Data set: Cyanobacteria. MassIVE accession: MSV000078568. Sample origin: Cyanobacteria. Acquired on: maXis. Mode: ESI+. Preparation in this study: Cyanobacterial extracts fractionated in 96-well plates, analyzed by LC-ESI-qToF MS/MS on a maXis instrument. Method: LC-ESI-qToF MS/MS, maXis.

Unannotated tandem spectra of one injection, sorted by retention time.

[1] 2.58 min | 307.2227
109.099; 9%
121.103; 9%
136.974; 7%
168.946; 7%
178.016; 7%
184.888; 7%
193.197; 8%
193.994; 8%
196.181; 7%
208.001; 11%
218.205; 7%
230.888; 7%
230.958; 23%
248.971; 8%
284.297; 10%
293.172; 7%
305.158; 100%
307.225; 75%

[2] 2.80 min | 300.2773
140.143; 7%
175.115; 2%
179.963; 3%
209.158; 3%
223.019; 3%
224.949; 2%
232.057; 2%
235.089; 1%
235.168; 1%
240.997; 2%
256.098; 2%
257.249; 5%
260.965; 1%
263.733; 3%
264.233; 2%
276.957; 1%
291.765; 3%
300.278; 100%

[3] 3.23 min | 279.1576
90.977; 9%
100.906; 10%
101.002; 18%
162.973; 10%
179.970; 14%
180.138; 9%
201.108; 11%
203.107; 100%
203.159; 9%
204.109; 23%
235.113; 10%
245.118; 9%
257.990; 10%
261.150; 10%
275.095; 10%
277.152; 10%
277.178; 14%
279.157; 20%

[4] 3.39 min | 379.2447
106.956; 11%
107.965; 7%
125.012; 8%
158.954; 8%
177.066; 7%
189.048; 7%
211.155; 7%
231.069; 8%
241.192; 7%
267.127; 7%
318.144; 10%
341.211; 7%
356.081; 7%
370.156; 7%
376.380; 7%
377.170; 7%
377.234; 7%
379.246; 100%

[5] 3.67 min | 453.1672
239.172; 4%
251.097; 5%
256.732; 4%
263.132; 5%
287.195; 4%
296.170; 4%
297.078; 4%
299.188; 4%
307.212; 4%
314.933; 4%
317.839; 4%
321.942; 5%
329.848; 5%
366.741; 4%
373.201; 4%
436.217; 4%
451.286; 7%
453.166; 100%

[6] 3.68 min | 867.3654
175.956; 3%
328.863; 3%
437.124; 3%
437.197; 4%
448.199; 2%
453.166; 100%
454.170; 25%
455.167; 14%
455.209; 3%
456.175; 3%
477.874; 2%
501.822; 2%
565.145; 2%
662.902; 3%
726.906; 3%
758.333; 3%
800.409; 2%
845.900; 3%

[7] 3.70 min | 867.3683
175.916; 2%
301.170; 3%
339.421; 3%
366.124; 3%
376.731; 2%
404.880; 2%
437.190; 2%
437.998; 2%
452.161; 2%
452.847; 2%
453.166; 100%
453.361; 2%
454.171; 33%
455.168; 19%
456.168; 3%
806.054; 2%
821.043; 2%
848.836; 2%

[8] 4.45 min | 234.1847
105.034; 10%
107.084; 7%
119.090; 8%
141.061; 9%
144.088; 7%
152.946; 8%
153.057; 10%
158.117; 9%
161.066; 7%
170.078; 10%
173.091; 7%
178.127; 9%
192.086; 11%
198.025; 8%
204.136; 8%
212.073; 11%
229.104; 9%
234.187; 100%

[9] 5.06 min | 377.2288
179.109; 3%
194.127; 6%
203.106; 3%
235.131; 24%
236.134; 4%
263.163; 4%
264.163; 4%
275.160; 3%
276.179; 4%
288.171; 12%
331.188; 45%
332.190; 12%
342.219; 4%
359.217; 5%
360.229; 3%
361.234; 5%
375.212; 16%
377.232; 100%

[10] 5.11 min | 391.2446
97.061; 7%
149.031; 8%
195.922; 8%
217.165; 8%
235.134; 8%
249.137; 8%
261.145; 8%
270.939; 9%
277.145; 7%
277.176; 8%
279.116; 7%
293.175; 10%
304.151; 10%
332.892; 8%
350.185; 8%
372.234; 7%
389.202; 7%
391.247; 100%

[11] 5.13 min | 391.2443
101.002; 5%
149.023; 5%
222.099; 5%
223.141; 4%
235.127; 7%
263.087; 5%
277.148; 6%
279.998; 5%
292.161; 5%
301.150; 4%
315.186; 5%
322.922; 5%
329.166; 4%
331.183; 4%
349.177; 7%
353.129; 4%
389.157; 5%
391.245; 100%

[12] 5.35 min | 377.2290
151.074; 23%
193.119; 11%
209.118; 16%
234.158; 13%
235.129; 21%
249.109; 11%
262.153; 20%
272.205; 10%
290.186; 26%
301.180; 16%
329.172; 82%
330.175; 19%
331.189; 14%
342.210; 14%
358.204; 13%
359.213; 10%
375.213; 34%
377.231; 100%

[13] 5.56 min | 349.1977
134.998; 5%
158.959; 5%
203.148; 5%
205.158; 5%
235.189; 6%
241.054; 5%
246.972; 5%
256.882; 5%
259.165; 5%
260.952; 7%
273.978; 7%
292.032; 5%
300.926; 5%
306.101; 6%
319.232; 5%
347.179; 6%
347.228; 6%
349.199; 100%

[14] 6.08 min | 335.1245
125.063; 8%
215.156; 6%
219.146; 8%
235.128; 7%
247.129; 7%
251.878; 6%
270.079; 9%
281.141; 7%
288.131; 6%
291.195; 8%
295.168; 7%
299.199; 7%
310.907; 6%
314.076; 7%
331.108; 7%
333.197; 10%
333.251; 8%
335.126; 100%

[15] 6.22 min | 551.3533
147.843; 4%
148.037; 4%
183.104; 4%
184.104; 5%
200.096; 4%
227.952; 4%
278.173; 4%
331.191; 4%
343.946; 4%
345.231; 4%
353.204; 4%
438.040; 4%
461.031; 4%
465.249; 4%
472.921; 4%
492.329; 5%
505.138; 4%
551.357; 100%

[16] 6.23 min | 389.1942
204.935; 10%
237.143; 9%
253.915; 8%
255.869; 10%
257.824; 10%
283.033; 7%
291.195; 7%
308.913; 7%
309.081; 7%
315.188; 9%
339.121; 11%
340.816; 8%
350.066; 8%
356.123; 8%
367.260; 8%
376.762; 9%
387.251; 8%
389.193; 100%

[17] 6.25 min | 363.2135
107.047; 6%
140.068; 6%
174.934; 6%
206.128; 6%
209.053; 7%
223.876; 6%
226.959; 6%
232.927; 6%
233.082; 6%
246.125; 6%
267.205; 6%
305.245; 7%
315.934; 5%
331.228; 8%
338.909; 6%
341.714; 8%
361.233; 16%
363.218; 100%

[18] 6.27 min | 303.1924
143.085; 3%
145.067; 5%
146.073; 4%
152.191; 4%
164.932; 5%
165.119; 3%
181.159; 5%
201.170; 5%
210.976; 3%
223.111; 7%
233.070; 4%
235.152; 3%
241.196; 3%
264.121; 4%
267.130; 4%
291.127; 4%
301.138; 24%
303.194; 100%

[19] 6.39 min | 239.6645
90.064; 32%
151.086; 32%
154.114; 40%
175.062; 39%
190.105; 34%
193.127; 32%
194.976; 31%
195.109; 37%
195.955; 31%
196.105; 65%
197.026; 29%
200.074; 31%
204.118; 71%
208.029; 43%
218.132; 85%
219.146; 37%
223.129; 33%
225.146; 100%

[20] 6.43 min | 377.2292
47.077; 6%
191.070; 6%
211.019; 5%
229.074; 6%
247.084; 5%
249.144; 9%
261.148; 9%
278.150; 6%
279.157; 28%
280.163; 9%
281.091; 5%
315.145; 5%
315.195; 5%
318.070; 5%
320.131; 5%
346.986; 8%
375.248; 100%
377.228; 37%

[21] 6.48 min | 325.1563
131.085; 9%
140.068; 10%
142.020; 7%
158.932; 7%
165.042; 10%
180.071; 9%
189.078; 8%
199.009; 7%
243.122; 8%
258.108; 7%
267.212; 8%
285.284; 7%
287.317; 7%
308.159; 8%
322.654; 9%
323.151; 9%
323.218; 40%
325.156; 100%

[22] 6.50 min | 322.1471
105.070; 17%
153.096; 15%
171.065; 27%
180.070; 100%
189.075; 15%
189.100; 16%
193.080; 14%
245.919; 15%
247.000; 14%
263.236; 13%
274.190; 17%
283.125; 18%
293.151; 13%
303.164; 15%
319.217; 24%
320.205; 14%
320.230; 39%
322.146; 67%

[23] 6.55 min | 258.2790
91.871; 8%
107.088; 8%
112.992; 10%
115.070; 8%
125.099; 8%
165.836; 8%
174.134; 9%
177.127; 10%
189.020; 9%
207.178; 8%
208.141; 8%
214.100; 9%
214.916; 8%
219.098; 24%
256.206; 9%
256.259; 22%
256.300; 8%
258.278; 100%

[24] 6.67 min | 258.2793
96.883; 9%
119.084; 6%
138.139; 6%
152.049; 9%
157.128; 6%
159.125; 6%
163.115; 6%
169.995; 7%
170.062; 9%
189.166; 5%
197.977; 6%
200.139; 7%
215.199; 5%
216.044; 6%
239.087; 5%
255.093; 6%
256.297; 11%
258.279; 100%

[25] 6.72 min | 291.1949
100.998; 9%
101.934; 10%
105.072; 8%
107.051; 11%
116.104; 9%
119.086; 8%
147.080; 9%
149.020; 10%
170.047; 7%
173.138; 11%
184.185; 8%
190.905; 8%
247.201; 9%
265.147; 9%
273.190; 10%
274.189; 8%
275.119; 9%
291.196; 100%

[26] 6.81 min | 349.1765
133.065; 7%
171.029; 5%
188.094; 6%
190.051; 5%
191.103; 5%
220.142; 11%
221.115; 12%
234.119; 6%
235.127; 9%
236.999; 5%
275.046; 5%
301.015; 7%
301.178; 7%
305.183; 5%
309.155; 8%
318.173; 6%
347.232; 9%
349.176; 100%

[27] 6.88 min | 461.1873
123.064; 7%
156.913; 6%
159.082; 7%
159.127; 6%
175.110; 6%
214.088; 9%
251.116; 7%
260.887; 6%
319.174; 7%
331.212; 6%
339.810; 6%
347.197; 7%
356.116; 100%
357.118; 21%
358.119; 15%
385.182; 6%
419.879; 7%
461.192; 10%

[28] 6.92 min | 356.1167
50.937; 6%
137.061; 25%
161.106; 6%
204.188; 6%
231.181; 14%
238.948; 6%
249.188; 9%
250.193; 9%
259.934; 6%
273.148; 6%
276.232; 6%
277.181; 100%
278.186; 26%
279.183; 6%
293.222; 8%
323.216; 7%
338.387; 6%
339.345; 6%

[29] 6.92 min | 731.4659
263.136; 5%
265.031; 4%
312.228; 4%
332.217; 4%
349.179; 4%
377.231; 100%
378.232; 35%
378.824; 5%
379.243; 11%
381.295; 5%
399.175; 4%
405.166; 7%
468.294; 4%
599.207; 5%
610.742; 4%
659.696; 5%
663.268; 5%
727.487; 5%

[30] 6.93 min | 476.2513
136.065; 10%
162.815; 11%
162.925; 9%
199.065; 10%
201.046; 9%
243.923; 8%
278.208; 9%
294.782; 8%
391.113; 8%
399.290; 8%
408.250; 8%
416.185; 8%
444.192; 18%
445.190; 9%
465.803; 8%
469.072; 8%
474.345; 10%
476.251; 100%

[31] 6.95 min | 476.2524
121.059; 5%
133.071; 7%
159.077; 5%
162.095; 5%
163.076; 7%
173.088; 6%
203.068; 5%
271.214; 5%
278.209; 5%
314.044; 8%
388.155; 7%
398.709; 5%
409.239; 7%
419.283; 7%
435.225; 6%
439.210; 6%
472.145; 7%
476.252; 100%

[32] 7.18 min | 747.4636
179.029; 4%
274.953; 4%
288.927; 4%
300.918; 4%
307.066; 4%
345.238; 16%
346.241; 8%
363.301; 4%
365.194; 17%
366.170; 4%
423.151; 4%
423.192; 4%
424.913; 4%
425.214; 100%
425.300; 5%
426.219; 29%
427.217; 9%
439.249; 4%

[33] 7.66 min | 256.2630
110.092; 3%
111.082; 3%
137.133; 3%
144.138; 3%
165.167; 3%
166.164; 3%
171.122; 2%
174.066; 2%
184.980; 2%
189.163; 3%
190.951; 4%
208.173; 2%
214.129; 3%
223.120; 3%
230.918; 3%
251.830; 3%
254.172; 3%
256.264; 100%

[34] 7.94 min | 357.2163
107.049; 11%
114.144; 9%
148.071; 8%
159.924; 8%
190.210; 10%
221.112; 8%
233.112; 8%
258.284; 9%
260.168; 11%
273.915; 8%
275.168; 8%
279.139; 9%
288.924; 15%
297.906; 9%
321.244; 23%
321.372; 10%
339.334; 8%
357.218; 100%

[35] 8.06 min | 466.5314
141.149; 8%
210.081; 10%
219.090; 9%
226.957; 7%
242.297; 8%
283.170; 11%
291.205; 8%
305.231; 8%
318.893; 8%
333.211; 11%
351.314; 13%
373.998; 8%
406.238; 11%
409.227; 10%
418.208; 7%
442.210; 9%
451.366; 8%
466.532; 100%

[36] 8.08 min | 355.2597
93.070; 8%
125.094; 7%
183.133; 7%
192.933; 8%
202.958; 8%
232.126; 8%
239.225; 7%
245.065; 8%
259.129; 7%
285.169; 7%
287.192; 7%
293.904; 8%
294.252; 7%
321.242; 18%
332.006; 7%
338.345; 12%
353.264; 9%
355.260; 100%

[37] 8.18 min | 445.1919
128.058; 8%
161.832; 9%
189.023; 8%
226.954; 7%
239.973; 8%
243.140; 8%
262.884; 8%
307.223; 8%
309.200; 7%
334.243; 8%
366.368; 8%
370.198; 8%
375.230; 7%
400.237; 9%
438.202; 9%
443.264; 13%
443.332; 18%
445.193; 100%

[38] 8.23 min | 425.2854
105.063; 6%
119.042; 7%
139.003; 8%
171.099; 8%
181.085; 7%
199.068; 8%
203.062; 6%
220.936; 8%
226.950; 6%
257.249; 7%
288.922; 12%
299.891; 7%
301.158; 7%
318.865; 7%
357.147; 8%
369.299; 7%
423.434; 8%
425.288; 100%

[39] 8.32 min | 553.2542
135.055; 11%
158.972; 9%
265.150; 10%
273.144; 9%
311.292; 8%
318.155; 9%
378.874; 9%
398.900; 9%
439.252; 8%
443.102; 9%
450.192; 9%
496.208; 9%
510.012; 11%
536.451; 9%
549.363; 9%
551.350; 9%
551.389; 10%
553.253; 100%

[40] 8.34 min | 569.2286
143.826; 7%
204.060; 5%
226.951; 8%
247.138; 5%
255.147; 6%
260.945; 4%
285.196; 6%
290.164; 5%
321.236; 5%
322.053; 5%
362.929; 5%
365.949; 5%
414.867; 5%
430.913; 7%
473.280; 5%
494.499; 5%
567.300; 9%
569.228; 100%

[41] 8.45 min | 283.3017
138.102; 63%
141.165; 63%
147.005; 62%
160.990; 95%
235.170; 100%
242.260; 68%
258.172; 93%
268.260; 63%

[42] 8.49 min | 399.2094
95.083; 4%
97.002; 7%
135.000; 5%
135.046; 4%
162.131; 5%
167.019; 5%
187.149; 5%
205.118; 4%
243.085; 5%
262.931; 6%
273.089; 4%
281.111; 4%
332.950; 4%
356.127; 4%
364.267; 6%
377.183; 4%
385.366; 4%
399.212; 100%

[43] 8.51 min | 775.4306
210.095; 3%
243.074; 4%
346.242; 3%
354.780; 3%
394.375; 3%
399.012; 3%
399.211; 100%
399.263; 5%
400.211; 28%
400.270; 3%
401.203; 11%
403.219; 3%
407.230; 3%
459.392; 3%
678.082; 3%
684.986; 3%
719.698; 4%
723.713; 3%

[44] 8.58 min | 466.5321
74.041; 7%
133.035; 4%
183.047; 5%
214.251; 8%
220.932; 5%
249.153; 6%
293.202; 6%
324.844; 5%
327.929; 7%
359.891; 5%
360.828; 5%
385.178; 6%
391.786; 5%
408.314; 6%
411.287; 7%
442.147; 6%
463.761; 5%
466.535; 100%

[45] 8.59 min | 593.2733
179.103; 10%
325.314; 9%
389.187; 10%
431.187; 11%
448.225; 9%
460.339; 11%
473.184; 11%
473.230; 15%
487.256; 11%
505.230; 14%
506.239; 9%
533.253; 20%
534.261; 17%
564.239; 13%
565.269; 11%
566.281; 14%
590.407; 10%
593.274; 100%

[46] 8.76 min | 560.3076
170.059; 6%
189.055; 5%
207.020; 8%
277.098; 7%
292.261; 9%
301.213; 21%
302.216; 5%
306.204; 100%
307.206; 29%
394.234; 7%
426.261; 21%
427.263; 7%
460.220; 21%
461.229; 7%
462.222; 6%
463.222; 6%
524.336; 6%
560.313; 23%

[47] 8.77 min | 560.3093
207.020; 3%
209.013; 3%
260.198; 2%
278.205; 4%
301.211; 5%
306.205; 100%
307.207; 19%
394.230; 3%
424.248; 3%
426.261; 18%
427.263; 4%
460.222; 6%
461.231; 6%
462.223; 4%
463.240; 2%
524.335; 5%
525.337; 2%
560.312; 29%

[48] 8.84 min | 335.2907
122.064; 9%
192.161; 9%
202.157; 10%
226.049; 7%
227.145; 7%
244.844; 7%
288.151; 9%
289.186; 8%
293.240; 13%
303.236; 9%
311.718; 8%
313.206; 9%
314.161; 10%
314.214; 8%
332.333; 9%
333.284; 8%
333.343; 8%
335.292; 100%

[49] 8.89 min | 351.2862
121.103; 8%
122.073; 10%
124.011; 8%
137.057; 14%
149.094; 14%
153.054; 9%
223.117; 8%
232.180; 8%
247.206; 9%
274.261; 8%
293.285; 12%
302.259; 19%
303.268; 15%
304.272; 21%
313.205; 8%
349.184; 22%
349.269; 11%
351.288; 100%

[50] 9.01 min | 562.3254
143.047; 9%
288.922; 6%
306.206; 100%
307.209; 52%
362.930; 10%
394.235; 7%
424.912; 8%
426.262; 33%
427.260; 8%
437.200; 6%
460.228; 10%
461.232; 13%
462.227; 16%
463.230; 7%
464.226; 6%
559.386; 7%
560.311; 8%
562.328; 18%

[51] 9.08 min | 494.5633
201.066; 10%
226.961; 11%
259.167; 8%
279.156; 8%
288.921; 9%
303.748; 8%
321.143; 10%
375.338; 8%
381.197; 8%
381.296; 14%
401.248; 8%
419.075; 9%
423.347; 19%
424.340; 8%
460.779; 8%
487.870; 8%
492.556; 9%
494.564; 100%

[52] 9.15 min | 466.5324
108.060; 3%
111.120; 3%
153.088; 2%
165.162; 3%
171.047; 3%
242.286; 5%
243.282; 2%
270.314; 3%
275.164; 2%
303.253; 3%
389.219; 3%
403.212; 2%
434.291; 2%
435.146; 3%
441.365; 2%
463.276; 3%
463.769; 2%
466.535; 100%

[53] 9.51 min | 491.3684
138.048; 60%
149.057; 100%
200.902; 72%
208.259; 57%
215.088; 56%
229.155; 53%
242.281; 53%
253.211; 52%
305.140; 68%
318.790; 53%
382.348; 72%
395.276; 57%
446.791; 64%
460.279; 60%
488.359; 53%
488.842; 60%
489.841; 67%
491.368; 67%

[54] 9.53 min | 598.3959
163.044; 6%
163.153; 6%
226.952; 27%
268.185; 7%
313.177; 8%
319.153; 7%
362.926; 6%
444.862; 8%
466.816; 7%
509.167; 6%
543.367; 8%
563.381; 8%
584.667; 7%
587.384; 6%
595.357; 7%
595.917; 6%
596.417; 11%
598.398; 100%

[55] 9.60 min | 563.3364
90.978; 10%
158.965; 17%
226.952; 26%
288.927; 28%
296.338; 11%
306.202; 10%
314.252; 10%
351.232; 12%
362.927; 15%
430.917; 24%
431.909; 10%
496.807; 10%
520.823; 10%
539.441; 11%
560.367; 10%
561.388; 21%
561.480; 15%
563.338; 100%

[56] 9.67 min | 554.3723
150.976; 8%
175.144; 9%
230.969; 6%
249.200; 7%
275.319; 9%
286.296; 7%
327.209; 7%
342.346; 7%
362.922; 7%
390.858; 7%
394.209; 8%
485.355; 7%
505.198; 6%
505.761; 7%
525.300; 8%
543.377; 8%
552.341; 8%
554.371; 100%

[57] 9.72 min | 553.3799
158.964; 7%
196.970; 7%
199.087; 8%
214.167; 12%
257.115; 8%
310.178; 9%
396.924; 11%
414.992; 8%
416.075; 8%
420.887; 8%
452.272; 8%
474.219; 7%
488.882; 11%
524.357; 10%
550.542; 8%
550.627; 22%
551.622; 7%
553.379; 100%

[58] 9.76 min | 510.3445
144.081; 11%
226.949; 16%
227.966; 11%
302.805; 9%
318.932; 8%
345.234; 10%
371.175; 8%
429.382; 10%
437.281; 9%
438.272; 9%
490.510; 8%
499.354; 9%
507.301; 8%
507.337; 13%
507.830; 8%
508.535; 13%
508.579; 50%
510.343; 100%

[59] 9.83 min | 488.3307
179.068; 9%
216.928; 12%
221.136; 11%
331.259; 9%
335.120; 10%
353.094; 11%
357.283; 9%
377.306; 9%
398.737; 12%
409.787; 11%
425.183; 10%
445.790; 11%
485.120; 10%
485.337; 11%
485.850; 11%
486.366; 13%
486.504; 10%
488.330; 100%

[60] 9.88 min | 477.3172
121.103; 28%
145.105; 27%
158.962; 28%
200.950; 23%
226.956; 23%
228.229; 24%
241.115; 28%
247.041; 37%
256.292; 22%
385.046; 26%
385.268; 23%
412.394; 21%
441.780; 25%
474.324; 32%
474.454; 24%
474.814; 30%
475.318; 22%
477.318; 100%
